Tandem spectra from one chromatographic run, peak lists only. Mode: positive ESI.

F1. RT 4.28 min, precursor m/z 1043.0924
'538.2798','1000';'498.2859','713';'462.2657','669';'480.2768','572';'1031.5946','457';'516.2966','453';
'539.2846','330';'1032.6016','284';'499.2924','230';'481.2771','176';'463.2681','173';'517.3026','132';
'1033.5939','105';'540.2798','101'

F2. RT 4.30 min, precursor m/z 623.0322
'540.0078','1000';'623.0321','944';'477.9887','398';'558.0178','329';'393.9710','246';'475.9922','244';
'455.9869','208';'413.9760','147';'415.9706','133';'331.9538','127';'541.0075','120';'351.9586','90';
'289.9415','77';'457.9829','69'

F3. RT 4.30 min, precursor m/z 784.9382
'538.2800','1000';'462.2670','884';'539.2848','305';'480.2749','295';'463.2733','255';'520.2679','237';
'498.2856','222';'337.2499','159';'481.2816','101';'413.2651','88';'502.2547','85';'540.2921','85';
'464.2643','80';'516.2990','74'

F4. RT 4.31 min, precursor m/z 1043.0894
'538.2776','1000';'462.2660','756';'498.2892','670';'480.2780','611';'516.3004','472';'1031.5972','466';
'539.2853','319';'499.2882','213';'1032.6006','209';'481.2844','203';'463.2749','201';'517.3098','157';
'1033.6116','131';'540.2858','80'

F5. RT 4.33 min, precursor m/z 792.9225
'462.2633','1000';'538.2804','613';'480.2772','436';'463.2666','299';'337.2498','223';'498.2872','184';
'560.2679','143';'520.2722','130';'481.2820','119';'539.2917','115';'464.2662','113';'500.2193','113';
'462.1786','109';'554.2426','95'

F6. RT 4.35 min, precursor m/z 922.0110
'462.2644','1000';'922.0145','625';'480.2793','391';'463.2714','210';'337.2459','179';'498.2882','143';
'319.2455','64';'516.2944','48';'481.2911','43';'789.9908','43';'208.0638','39';'464.2556','35';
'126.0248','33';'338.2453','33'

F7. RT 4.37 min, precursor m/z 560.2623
'560.2631','1000';'558.2407','88';'337.2513','65';'554.2568','63';'524.2419','40';'506.2276','38';
'557.2532','35';'558.1967','29';'525.2228','29';'516.1294','28';'319.2449','27';'507.2071','25';
'508.2030','25';'523.2299','25'

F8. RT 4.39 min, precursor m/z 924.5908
'462.2652','1000';'922.0088','946';'463.2677','302';'337.2548','244';'923.0222','232';'480.2780','209';
'498.2788','147';'464.2625','131';'560.2748','90';'338.2430','77';'481.2909','73';'481.2619','66';
'499.2937','62';'462.1765','59'

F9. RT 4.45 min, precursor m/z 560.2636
'560.2592','1000';'554.2399','44';'558.2247','39';'337.2481','35';'557.2579','35';'338.2525','29';
'290.0556','28';'506.2300','27';'525.2508','26';'555.1866','26';'542.2563','25';'555.2445','25';
'524.2447','21';'149.9702','19'

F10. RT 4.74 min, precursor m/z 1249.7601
'500.3043','1000';'999.6047','506';'464.2812','431';'482.2912','381';'501.3085','363';'1000.6090','337';
'465.2846','158';'1001.6124','137';'483.2949','123';'502.3020','95';'1002.6028','61';'466.2831','47';
'484.2933','40';'503.3037','25'

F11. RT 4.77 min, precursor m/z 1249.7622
'500.3040','1000';'464.2827','532';'999.6058','487';'482.2922','397';'1000.6103','300';'501.3079','296';
'465.2856','163';'502.3029','129';'1001.6082','126';'483.2941','122';'1002.6014','58';'484.2902','43';
'466.2842','38';'502.2525','33'

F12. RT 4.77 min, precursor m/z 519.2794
'464.2812','1000';'486.2631','863';'148.0041','619';'504.2733','477';'465.2836','399';'397.2692','390';
'502.2268','224';'339.2654','206';'466.2851','138';'126.0230','89';'208.0626','87';'487.2629','75';
'503.2253','73';'215.1797','72'

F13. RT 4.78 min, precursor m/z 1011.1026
'522.2816','1000';'500.3028','960';'464.2822','819';'482.2894','447';'523.2915','372';'465.2846','320';
'501.3049','255';'999.6022','173';'483.2922','155';'524.2852','137';'466.2801','113';'504.2740','109';
'1000.6111','87';'502.3003','86'

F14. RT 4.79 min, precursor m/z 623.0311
'540.0052','1000';'623.0321','977';'477.9888','429';'558.0161','370';'475.9923','273';'393.9701','246';
'455.9862','218';'413.9778','168';'415.9730','149';'541.0081','149';'331.9522','127';'351.9590','88';
'289.9408','84';'457.9835','59'

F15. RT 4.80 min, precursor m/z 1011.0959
'522.2854','1000';'464.2829','840';'500.3032','832';'482.2917','466';'523.2880','340';'465.2883','243';
'501.3102','198';'483.2967','158';'999.6024','87';'524.2885','86';'502.3065','85';'504.2738','82';
'999.5614','74';'1000.6113','72'

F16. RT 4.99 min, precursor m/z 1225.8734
'373.2719','1000';'355.2613','465';'374.2760','256';'817.5822','200';'356.2648','114';'818.5810','93';
'391.2816','92';'799.5706','75';'375.2765','37';'819.5891','30';'781.5656','23';'800.5705','22';
'392.2844','21'

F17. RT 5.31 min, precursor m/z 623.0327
'540.0071','1000';'623.0317','938';'477.9867','417';'558.0175','327';'393.9698','315';'475.9965','237';
'455.9860','220';'415.9712','171';'413.9785','156';'331.9503','147';'541.0101','131';'351.9602','94';
'457.9766','85';'478.9916','83'

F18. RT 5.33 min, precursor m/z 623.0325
'540.0051','1000';'623.0322','875';'477.9890','346';'558.0164','327';'393.9703','210';'455.9846','207';
'475.9944','205';'415.9724','169';'413.9763','168';'541.0099','123';'331.9542','120';'289.9393','80';
'395.9637','66';'457.9789','66'

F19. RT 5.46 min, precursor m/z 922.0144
'922.0153','1000';'282.2731','254';'283.2731','81';'284.2819','73';'561.2857','62';'142.9374','55';
'301.0785','53';'613.2025','49';'481.2839','44';'789.9771','37';'227.2541','35';'253.2675','34';
'302.2924','34';'333.2446','34'

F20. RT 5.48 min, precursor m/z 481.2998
'184.0729','1000';'463.2846','147';'104.1048','103';'383.3295','98';'365.3165','95';'124.9995','88';
'213.1650','85';'255.2091','83';'145.1018','83';'227.1734','52';'464.2874','48';'215.1772','42';
'119.0883','41';'366.3222','41'

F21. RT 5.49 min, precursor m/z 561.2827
'561.2784','1000';'142.9386','635';'461.2816','178';'559.2488','63';'462.3275','58';'459.3354','54';
'104.1101','47';'462.2927','44';'144.0845','43';'242.0022','40';'308.6660','39';'559.2178','38';
'366.3237','37';'192.1817','36'

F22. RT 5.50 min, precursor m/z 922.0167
'922.0129','1000';'282.2830','102';'302.3066','88';'284.2956','87';'184.0780','63';'142.9366','60';
'789.9861','56';'459.3385','55';'485.9287','52';'107.0454','50';'666.8221','46';'564.2761','45';
'267.2767','43';'550.7814','41'

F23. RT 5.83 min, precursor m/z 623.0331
'540.0060','1000';'623.0341','926';'477.9903','451';'558.0223','346';'455.9882','286';'393.9716','263';
'475.9960','246';'413.9765','184';'351.9604','122';'415.9754','122';'331.9508','115';'540.9941','107';
'289.9414','99';'457.9851','74'

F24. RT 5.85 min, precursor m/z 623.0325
'540.0063','1000';'623.0312','910';'558.0148','445';'477.9893','354';'455.9859','260';'393.9726','247';
'475.9961','236';'413.9724','164';'541.0120','144';'415.9692','125';'331.9527','115';'351.9600','106';
'478.9976','86';'353.9569','84'

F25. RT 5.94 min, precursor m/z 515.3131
'459.2455','1000';'104.1067','352';'313.2671','159';'146.9814','115';'460.2486','70';'459.1256','33';
'462.2667','23';'176.9925','23';'478.3295','21'

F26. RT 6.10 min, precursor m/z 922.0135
'922.0206','1000';'104.1073','107';'544.3488','90';'544.2942','86';'341.2068','80';'545.3362','64';
'473.2651','63';'790.0112','61';'485.2472','58';'451.2139','56';'622.2807','54';'353.0059','53';
'532.3104','53';'485.0863','51'

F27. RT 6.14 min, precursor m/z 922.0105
'922.0103','1000';'485.2641','185';'104.1108','122';'544.3381','92';'463.2056','77';'545.3499','73';
'421.2172','70';'185.0576','67';'333.2549','66';'184.0659','65';'300.9368','65';'627.1517','62';
'492.2739','58';'532.3430','56'

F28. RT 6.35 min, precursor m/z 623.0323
'540.0044','1000';'623.0338','869';'477.9925','356';'558.0166','330';'475.9915','211';'393.9713','201';
'455.9846','199';'413.9751','183';'331.9517','147';'415.9693','137';'541.0099','107';'351.9614','104';
'289.9429','90';'457.9813','74'

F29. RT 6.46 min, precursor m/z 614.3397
'487.2773','1000';'104.1061','333';'488.2789','269';'546.3475','187';'146.9787','132';'341.3017','82';
'184.0756','81';'301.1393','73';'547.3152','71';'488.2335','62';'489.2677','62';'546.2207','53';
'343.3210','51';'597.2744','51'

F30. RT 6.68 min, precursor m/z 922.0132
'922.0185','1000';'301.1441','175';'184.0677','121';'134.9996','70';'104.0905','50';'137.0474','49'

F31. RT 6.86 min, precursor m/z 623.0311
'540.0064','1000';'623.0315','858';'477.9881','353';'558.0181','259';'475.9951','236';'393.9673','222';
'455.9854','162';'413.9770','160';'415.9707','143';'331.9534','136';'165.0955','111';'541.0108','106';
'289.9446','93';'291.9380','86'

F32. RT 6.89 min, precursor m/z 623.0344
'540.0040','1000';'623.0319','842';'477.9940','461';'558.0135','377';'393.9679','298';'455.9862','271';
'475.9883','207';'331.9555','196';'413.9748','151';'415.9736','151';'351.9599','144';'541.0037','133';
'457.9813','101';'290.9304','77'

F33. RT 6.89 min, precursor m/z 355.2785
'355.2759','1000';'184.0754','109';'264.2709','102';'147.0860','94';'133.0605','74';'177.0104','60';
'256.2040','60';'134.9615','58';'119.0039','57';'99.0285','55';'220.9277','54'

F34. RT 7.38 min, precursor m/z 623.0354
'540.0057','1000';'623.0329','803';'477.9875','357';'558.0142','326';'393.9685','245';'455.9877','243';
'475.9937','217';'415.9746','207';'331.9517','157';'541.0077','157';'413.9665','152';'289.9445','114';
'351.9576','109';'478.9875','88'

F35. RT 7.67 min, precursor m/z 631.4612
'327.2250','1000';'328.2277','252';'184.0695','116';'328.1933','113';'325.2247','86';'327.1602','82';
'264.2627','79';'148.9785','63';'193.1227','63';'561.1550','57';'325.1978','56';'544.1111','56';
'301.1297','51';'540.2967','48'

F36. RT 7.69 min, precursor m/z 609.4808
'327.2243','1000';'200.9513','153';'328.2175','149';'344.2067','54';'284.1762','49';'308.1925','49'

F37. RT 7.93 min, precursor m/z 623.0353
'540.0074','1000';'623.0355','926';'477.9858','367';'558.0160','313';'393.9718','254';'455.9879','236';
'475.9923','228';'413.9637','209';'541.0110','152';'331.9545','118';'289.9334','116';'415.9671','104';
'478.9964','96';'290.9296','95'

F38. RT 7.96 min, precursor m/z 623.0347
'540.0072','1000';'623.0319','844';'477.9898','444';'558.0169','401';'475.9916','231';'415.9713','188';
'393.9677','175';'541.0089','149';'455.9647','145';'287.9524','139';'331.9549','137';'457.9803','131';
'413.9786','122';'351.9594','87'

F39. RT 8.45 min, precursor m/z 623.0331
'540.0014','1000';'623.0286','724';'558.0175','353';'477.9897','322';'393.9742','267';'415.9689','227';
'455.9958','170';'475.9901','166';'351.9579','155';'413.9849','128';'477.9373','117';'415.9290','110';
'290.9222','97';'395.9597','89'

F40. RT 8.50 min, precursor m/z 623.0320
'540.0077','1000';'623.0342','740';'477.9879','544';'558.0134','409';'393.9677','327';'455.9867','263';
'475.9875','249';'415.9711','184';'413.9785','159';'331.9527','154';'539.9284','145';'541.0034','125';
'351.9605','121';'289.9391','115'

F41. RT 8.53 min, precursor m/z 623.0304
'540.0067','1000';'623.0314','741';'558.0215','344';'477.9932','334';'393.9725','222';'475.9973','222';
'455.9831','171';'415.9733','167';'539.9276','140';'216.9237','126';'351.9668','120';'413.9608','108';
'478.9800','87';'309.9528','81'

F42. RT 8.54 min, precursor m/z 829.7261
'184.0743','1000';'226.9508','131';'216.9228','101';'146.9790','100';'185.0725','91';'200.9471','70';
'757.5570','49';'420.8967','46';'574.4804','45';'698.4879','43';'294.9377','42';'286.9710','33';
'184.0172','33';'362.9385','33'

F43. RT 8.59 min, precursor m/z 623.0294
'540.0036','1000';'623.0312','924';'477.9888','335';'558.0078','276';'455.9867','214';'475.9961','204';
'393.9625','195';'540.9980','163';'415.9631','154';'226.9493','137';'289.9265','124';'331.9577','108';
'413.9711','105';'413.9369','94'

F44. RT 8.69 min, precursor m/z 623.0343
'540.0056','1000';'623.0266','818';'477.9934','337';'558.0218','336';'393.9653','273';'475.9957','269';
'455.9814','260';'413.9742','207';'415.9664','205';'158.9647','205';'331.9507','164';'478.9846','146';
'290.9258','142';'539.9020','133'

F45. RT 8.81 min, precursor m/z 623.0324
'623.0312','1000';'540.0038','803';'558.0154','412';'477.9949','335';'393.9716','270';'226.9535','255';
'455.9959','216';'413.9779','209';'476.0068','189';'216.9230','177';'158.9643','157';'200.9554','138';
'415.9734','129';'351.9489','127'

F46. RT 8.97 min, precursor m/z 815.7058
'184.0726','1000';'200.9514','145';'226.9508','113';'216.9251','64';'270.9771','39';'135.0013','35';
'185.0757','33';'146.9859','29';'186.0684','24';'756.5491','23';'158.9588','22';'310.9242','21';
'698.5239','20'

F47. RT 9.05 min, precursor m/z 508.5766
'508.5816','1000';'135.0076','109';'257.2971','45';'506.3595','31';'184.8908','30'

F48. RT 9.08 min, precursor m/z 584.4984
'584.4960','1000';'264.2476','63';'175.0343','57';'310.7756','54';'184.8882','53';'244.9799','50';
'158.9613','48';'320.8566','46';'564.5482','43';'134.0140','42';'252.8924','41';'134.9990','38';
'226.9499','37';'494.0181','34'

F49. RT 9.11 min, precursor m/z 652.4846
'584.5026','1000';'585.5019','361';'135.0003','160';'586.5101','121';'584.4142','117';'158.9681','116';
'200.9544','107';'585.4485','98';'456.7630','87';'158.9463','87';'226.9514','74';'242.8466','68';
'176.9880','64';'312.0427','62'

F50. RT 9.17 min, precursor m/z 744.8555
'200.9523','1000';'226.9500','194';'134.9980','157';'184.0720','155';'336.9219','152';'158.9632','141';
'270.9714','141';'404.9195','120';'120.9645','113';'216.9207','110';'266.8512','76';'286.8945','64';
'326.8982','61';'244.9802','56'

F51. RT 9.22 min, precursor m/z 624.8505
'622.0292','1000';'623.0318','257';'540.0056','162';'226.9551','73';'475.9984','59';'477.9868','56';
'158.9658','55';'216.9249','53';'393.9733','46';'541.0079','42';'415.9571','38';'558.0170','37';
'621.8829','37';'413.9817','36'

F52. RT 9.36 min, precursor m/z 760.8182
'184.0729','1000';'226.9477','514';'216.9223','339';'158.9663','318';'352.8969','96';'185.0712','92';
'200.9469','89';'218.9152','75';'354.8922','64';'362.9368','58';'146.9752','57';'421.8888','52';
'421.2409','43';'420.8793','43'

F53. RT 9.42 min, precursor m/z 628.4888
'560.4965','1000';'561.5007','519';'216.9214','407';'226.9526','286';'158.9675','284';'200.9553','95';
'494.2734','95';'254.9715','83';'429.2442','68';'159.9691','57';'217.9263','57';'352.8899','57';
'228.1946','55'

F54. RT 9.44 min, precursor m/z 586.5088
'226.9492','1000';'190.9216','558';'200.9551','469';'244.9808','445';'158.9675','388';'218.9256','305';
'135.0033','281';'333.2428','236';'200.7771','224';'394.8414','221';'159.1066','212';'107.9561','209';
'184.8824','203'

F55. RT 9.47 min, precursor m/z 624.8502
'622.0305','1000';'226.9519','265';'623.0250','216';'216.9218','196';'158.9657','191';'540.0009','174';
'621.9523','82';'558.0125','71';'560.5000','69';'393.9784','63';'331.9492','62';'352.9476','54';
'476.0022','54';'135.0059','48'

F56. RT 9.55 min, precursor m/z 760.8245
'226.9529','1000';'184.0727','930';'216.9246','505';'158.9643','352';'218.9195','252';'200.9529','172';
'362.9318','118';'352.8973','113';'420.8860','111';'294.9373','106';'146.9827','103';'185.0725','85';
'227.9544','62';'698.4629','59'

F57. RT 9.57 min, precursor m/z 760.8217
'226.9495','1000';'184.0707','989';'216.9203','474';'158.9658','218';'352.8899','156';'200.9541','149';
'294.9378','119';'218.9171','111';'362.9288','101';'146.9832','92';'430.9192','79';'185.0765','63';
'218.8907','61';'125.0030','61'

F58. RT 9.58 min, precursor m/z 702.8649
'226.9522','1000';'158.9632','371';'294.9386','103';'216.9235','65';'184.0778','64';'362.9232','62';
'645.3625','55';'200.9444','49';'227.9483','44';'419.2361','41';'270.9829','39';'323.1870','39';
'218.9249','35';'296.9427','31'

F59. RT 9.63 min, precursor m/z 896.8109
'226.9507','1000';'216.9247','463';'352.8979','318';'422.8828','228';'420.8782','222';'362.9256','214';
'200.9487','177';'218.9282','161';'336.9207','118';'380.9396','118';'294.9313','109';'284.9027','108';
'354.8874','101';'158.9635','99'

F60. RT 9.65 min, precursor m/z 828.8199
'226.9518','1000';'216.9252','572';'352.8985','376';'218.9207','280';'362.9225','168';'158.9675','166';
'200.9481','166';'420.8871','151';'270.9807','150';'430.8999','125';'422.8785','117';'294.9407','108';
'488.8808','105';'135.0005','98'

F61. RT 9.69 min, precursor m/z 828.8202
'226.9525','1000';'216.9242','408';'352.8967','164';'362.9271','159';'158.9655','156';'420.8832','133';
'218.9236','106';'294.9384','105';'354.8979','83';'135.0052','73';'146.9886','71';'352.8549','59';
'200.9488','51';'422.8636','50'

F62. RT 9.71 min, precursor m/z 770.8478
'226.9534','1000';'158.9670','157';'362.9228','142';'294.9401','115';'430.9189','92';'216.9232','69';
'227.9550','65';'200.9498','60';'135.0064','53';'218.9270','52';'228.9543','45';'216.9094','43';
'432.9962','39';'270.9876','37'

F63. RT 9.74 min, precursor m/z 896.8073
'226.9504','1000';'216.9237','529';'158.9658','226';'352.8913','201';'420.8948','167';'135.0019','164';
'362.9247','155';'200.9550','138';'488.8650','119';'430.9234','110';'490.8936','97';'227.9592','92';
'365.1239','90';'218.9233','85'

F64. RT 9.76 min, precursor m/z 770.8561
'226.9509','1000';'158.9639','250';'362.9124','109';'430.9112','98';'294.9398','89';'135.0030','71';
'216.9234','70';'200.9488','49';'227.9533','35';'326.9003','34';'270.9624','27';'135.0419','26';
'244.9799','26';'312.0282','26'

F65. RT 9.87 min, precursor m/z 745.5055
'200.9525','1000';'226.9506','474';'270.9834','347';'135.0022','333';'336.9294','302';'607.4783','163';
'685.4366','150';'685.3916','122';'325.2116','95';'336.8664','86';'327.2210','85';'208.8908','82';
'244.9737','79';'216.9169','78'

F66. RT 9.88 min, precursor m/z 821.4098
'685.4368','1000';'686.4286','322';'216.9206','279';'226.9476','208';'687.4466','168';'200.9503','159';
'158.9675','127';'218.9162','110';'146.9821','96';'412.8553','92';'352.9036','92';'157.0869','83';
'686.3379','80';'354.8958','78'

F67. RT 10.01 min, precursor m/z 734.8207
'226.9499','1000';'184.0734','847';'158.9682','430';'200.9502','367';'135.0039','341';'216.9182','191';
'185.0823','115';'190.9148','109';'362.9286','106';'270.9808','97';'342.9194','81';'132.9879','79';
'294.9006','78';'396.9134','74'

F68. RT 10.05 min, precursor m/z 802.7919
'226.9492','1000';'200.9510','385';'158.9666','266';'270.9789','218';'336.9235','144';'294.9397','135';
'362.9193','107';'324.8999','83';'202.9853','75';'158.9479','71';'352.8929','70';'465.9229','66';
'258.9455','64';'326.8954','64'

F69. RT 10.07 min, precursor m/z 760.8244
'226.9501','1000';'216.9225','610';'184.0752','439';'158.9661','181';'352.8960','126';'218.9158','119';
'420.8799','101';'362.9251','88';'200.9510','69';'354.8852','68';'227.9563','52';'294.9191','52';
'270.9658','51';'244.9831','49'

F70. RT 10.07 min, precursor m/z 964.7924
'226.9501','1000';'352.8944','357';'420.8793','352';'216.9211','252';'362.9195','222';'430.9144','143';
'158.9603','139';'270.9787','129';'218.9182','119';'200.9507','110';'294.9354','101';'420.8257','96';
'488.8460','94';'422.8861','86'

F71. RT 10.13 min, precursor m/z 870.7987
'226.9506','1000';'270.9770','251';'430.9136','228';'158.9672','226';'362.9304','196';'200.9388','176';
'135.0043','100';'216.9346','98';'462.8662','90';'336.9314','89';'464.8554','88';'294.9246','87';
'464.9049','83';'362.8820','70'

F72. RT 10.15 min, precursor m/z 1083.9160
'553.4573','1000';'554.4601','493';'555.4677','155';'226.9508','75';'270.9821','72';'608.8781','66';
'336.9276','64';'540.8819','61';'362.9272','54';'404.9283','49';'474.9189','46';'406.9366','30';
'270.9476','30';'572.9623','29'

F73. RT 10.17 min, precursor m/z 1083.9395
'553.4598','1000';'554.4553','322';'226.9522','166';'158.9681','104';'555.4496','97';'362.9277','70';
'474.9270','68';'472.8745','64';'270.9785','63';'270.9519','57';'336.9317','50';'540.9042','50';
'404.9032','46';'135.0044','42'

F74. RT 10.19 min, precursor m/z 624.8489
'622.0305','1000';'226.9476','460';'216.9195','409';'623.0369','235';'158.9658','215';'540.0135','159';
'218.9210','151';'558.0086','129';'477.9868','67';'393.9610','64';'621.9179','64';'539.9313','60';
'352.9094','59';'200.9561','53'

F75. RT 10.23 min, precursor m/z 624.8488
'622.0319','1000';'226.9539','730';'216.9238','422';'158.9644','396';'623.0312','340';'218.9155','177';
'540.0018','162';'200.9528','134';'477.9904','131';'226.9091','89';'539.9188','61';'558.0250','61';
'135.0023','56';'455.9792','54'

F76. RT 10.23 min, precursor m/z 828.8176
'226.9521','1000';'216.9241','432';'352.8967','145';'420.8885','128';'158.9657','102';'200.9534','95';
'227.9556','76';'422.8997','73';'218.9234','71';'270.9789','71';'420.8475','70';'488.8760','66';
'294.9375','64';'362.9255','64'

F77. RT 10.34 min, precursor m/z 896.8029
'226.9521','1000';'216.9211','530';'352.8875','201';'362.9251','196';'158.9647','164';'226.9158','134';
'420.8733','131';'430.9093','113';'422.8855','89';'218.9199','85';'556.8693','85';'354.9044','81';
'404.9109','73';'227.9527','71'

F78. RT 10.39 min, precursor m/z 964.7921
'226.9501','1000';'420.8797','320';'352.9036','227';'216.9233','209';'362.9258','190';'294.9390','159';
'430.9095','152';'158.9658','129';'270.9841','123';'422.8854','102';'200.9538','99';'566.8764','86';
'498.8899','82';'422.8490','81'

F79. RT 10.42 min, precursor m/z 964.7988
'226.9516','1000';'352.8923','264';'420.8895','238';'488.8684','232';'158.9658','227';'362.9243','203';
'216.9240','202';'294.9240','195';'270.9841','191';'422.8801','160';'430.9145','137';'556.8831','122';
'352.8618','116';'490.8640','106'

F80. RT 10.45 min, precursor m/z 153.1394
'153.1401','1000';'111.0949','104';'125.1120','53';'138.1145','41';'96.0642','40';'123.0886','37'

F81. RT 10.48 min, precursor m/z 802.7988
'226.9502','1000';'200.9525','256';'270.9761','194';'260.9510','142';'158.9673','131';'216.9264','90';
'362.9231','81';'362.9047','73';'294.9375','71';'135.0072','70';'420.8712','51';'392.8836','50';
'244.9738','49';'312.0365','45'

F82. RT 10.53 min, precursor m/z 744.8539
'200.9522','1000';'270.9767','755';'226.9450','415';'336.9322','387';'135.0029','275';'158.9654','215';
'362.9215','162';'404.9196','97';'269.9962','93';'678.6185','73';'216.9213','68';'472.9087','66';
'252.9686','65';'272.0091','64'

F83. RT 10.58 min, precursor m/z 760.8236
'226.9519','1000';'216.9214','599';'184.0752','322';'158.9623','213';'218.9180','182';'294.9417','95';
'135.0032','93';'362.9331','91';'352.8997','83';'420.8872','70';'284.9884','65';'270.9796','56';
'354.8964','55';'284.9032','54'

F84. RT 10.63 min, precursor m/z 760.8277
'226.9508','1000';'216.9223','395';'184.0675','162';'158.9639','140';'352.8882','123';'200.9546','95';
'218.9192','89';'362.9242','76';'421.2370','70';'146.9861','59';'184.0323','50';'294.9245','45';
'758.5402','39';'354.8998','37'

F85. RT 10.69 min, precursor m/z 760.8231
'226.9502','1000';'216.9213','729';'184.0726','254';'158.9629','226';'218.9203','226';'352.8949','162';
'135.0044','106';'420.8910','105';'270.9675','95';'362.9348','94';'362.9097','76';'227.9524','62';
'269.9975','49';'226.9034','48'

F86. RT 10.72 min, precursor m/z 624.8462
'622.0214','1000';'226.9530','427';'216.9242','392';'158.9649','364';'623.0347','317';'540.0125','235';
'218.9239','152';'477.9892','118';'475.9875','88';'352.9001','86';'621.9301','78';'457.9716','71';
'159.9779','66';'558.0209','66'

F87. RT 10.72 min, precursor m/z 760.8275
'226.9507','1000';'216.9210','362';'184.0731','283';'158.9595','181';'352.8969','177';'200.9471','144';
'218.9195','114';'362.9283','104';'270.9747','73';'294.9313','57';'135.0052','55';'354.9012','55';
'146.9842','54';'488.8689','54'

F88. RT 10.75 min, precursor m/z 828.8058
'226.9508','1000';'216.9240','319';'362.9244','277';'218.9173','238';'158.9634','233';'352.8992','207';
'200.9446','147';'270.9794','128';'420.8728','118';'294.9326','108';'354.9012','107';'135.0089','75';
'216.8850','69';'282.9695','66'

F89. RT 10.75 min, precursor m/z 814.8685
'270.9743','1000';'226.9512','654';'200.9486','437';'135.0045','365';'336.9295','204';'404.8940','172';
'158.9609','158';'271.9785','130';'336.9043','113';'474.9485','96';'269.9912','89';'406.9449','86';
'362.9243','82';'146.9729','78'

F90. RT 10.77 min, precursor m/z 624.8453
'622.0267','1000';'226.9481','707';'216.9232','497';'623.0255','284';'218.9148','232';'539.9892','228';
'158.9688','221';'477.9832','134';'393.9747','110';'135.0017','92';'200.9555','82';'621.9202','78';
'191.9589','76';'289.9344','75'

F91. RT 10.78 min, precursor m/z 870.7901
'226.9483','1000';'270.9727','271';'362.9149','186';'394.8894','113';'430.9256','106';'227.9585','104';
'430.8927','100';'294.9370','98';'135.0007','98';'396.9257','97';'158.9633','85';'868.6500','76';
'392.8661','70';'200.9514','66'

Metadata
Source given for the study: animalia
MS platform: maXis
Preparation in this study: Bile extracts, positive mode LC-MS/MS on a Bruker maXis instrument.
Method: positive mode LC-MS/MS, maXis
Material: bile
Study: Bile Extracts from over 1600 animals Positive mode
